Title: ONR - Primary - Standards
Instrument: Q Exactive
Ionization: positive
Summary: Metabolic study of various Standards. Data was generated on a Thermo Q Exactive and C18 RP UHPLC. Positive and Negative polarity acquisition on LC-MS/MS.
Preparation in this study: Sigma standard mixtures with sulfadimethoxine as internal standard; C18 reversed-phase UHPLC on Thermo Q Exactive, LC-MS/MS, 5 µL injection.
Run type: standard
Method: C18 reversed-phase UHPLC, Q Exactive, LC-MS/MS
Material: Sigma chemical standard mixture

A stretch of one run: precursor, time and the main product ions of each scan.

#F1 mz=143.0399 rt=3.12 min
mz = [60.958,78.997,79.018,84.960,88.023,97.008,102.013,120.024];
relInt = [53,69,117,140,47,252,73,999];

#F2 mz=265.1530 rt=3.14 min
mz = [83.115,146.061,147.063,208.828,222.147,265.152];
relInt = [33,138,211,37,42,999];

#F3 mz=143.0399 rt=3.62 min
mz = [60.958,60.987,70.013,78.997,79.018,84.960,88.023,97.008,102.013,120.024];
relInt = [66,38,69,75,369,129,136,234,82,999];

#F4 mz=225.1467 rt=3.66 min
mz = [58.065,79.041,84.960,101.950,119.961,143.997,160.988,162.007,225.147];
relInt = [44,46,71,276,75,70,206,193,999];

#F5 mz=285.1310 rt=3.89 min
mz = [119.860,213.073,220.905,285.130];
relInt = [52,101,114,999];

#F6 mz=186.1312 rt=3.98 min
mz = [61.011,74.097,75.026,79.021,84.960,88.022,93.037,95.017,150.075,163.115];
relInt = [198,176,173,360,921,573,804,208,172,999];

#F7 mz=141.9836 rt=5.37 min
mz = [59.931,60.958,70.013,72.937,79.018,88.023,97.008,102.013,118.968,120.024];
relInt = [99,263,152,76,761,340,253,91,600,999];

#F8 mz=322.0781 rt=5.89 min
mz = [281.051,283.030,299.062,300.062];
relInt = [135,126,999,154];

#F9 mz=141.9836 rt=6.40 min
mz = [56.965,59.931,60.958,70.013,75.100,79.018,88.023,97.008,118.968,120.024];
relInt = [82,45,90,199,31,999,373,48,277,172];

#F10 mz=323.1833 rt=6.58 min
mz = [211.058,231.177,249.037,323.183];
relInt = [333,65,71,999];

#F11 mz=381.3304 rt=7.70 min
mz = [70.947,129.048,145.043,176.197,193.187,381.330];
relInt = [52,150,118,68,62,999];

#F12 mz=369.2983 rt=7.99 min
mz = [179.782,226.984,369.299];
relInt = [68,97,999];

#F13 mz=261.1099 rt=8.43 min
mz = [202.097,220.144,261.108];
relInt = [189,182,999];

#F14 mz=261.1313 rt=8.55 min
mz = [67.080,81.953,238.939,261.132];
relInt = [43,44,43,999];

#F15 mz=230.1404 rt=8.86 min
mz = [58.066,103.938,148.087,155.825,188.841,189.114,230.143];
relInt = [144,69,382,75,77,102,999];

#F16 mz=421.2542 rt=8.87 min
mz = [56.943,134.151,203.043,307.873,321.144,335.170,337.184,339.198,357.209,375.221];
relInt = [54,74,79,81,116,81,329,249,999,282];

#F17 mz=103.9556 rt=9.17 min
mz = [57.068,58.066,61.040,62.930];
relInt = [33,250,183,999];

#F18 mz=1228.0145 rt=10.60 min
mz = [268.985,281.295,282.279,299.305,305.697,309.326,310.310,327.337,414.079,565.565];
relInt = [45,297,999,203,46,335,946,111,55,100];

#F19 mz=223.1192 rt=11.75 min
mz = [102.948,137.964,153.959,155.975,156.983,159.946,163.087,164.082,177.957,200.973];
relInt = [112,188,310,999,185,114,128,468,575,657];
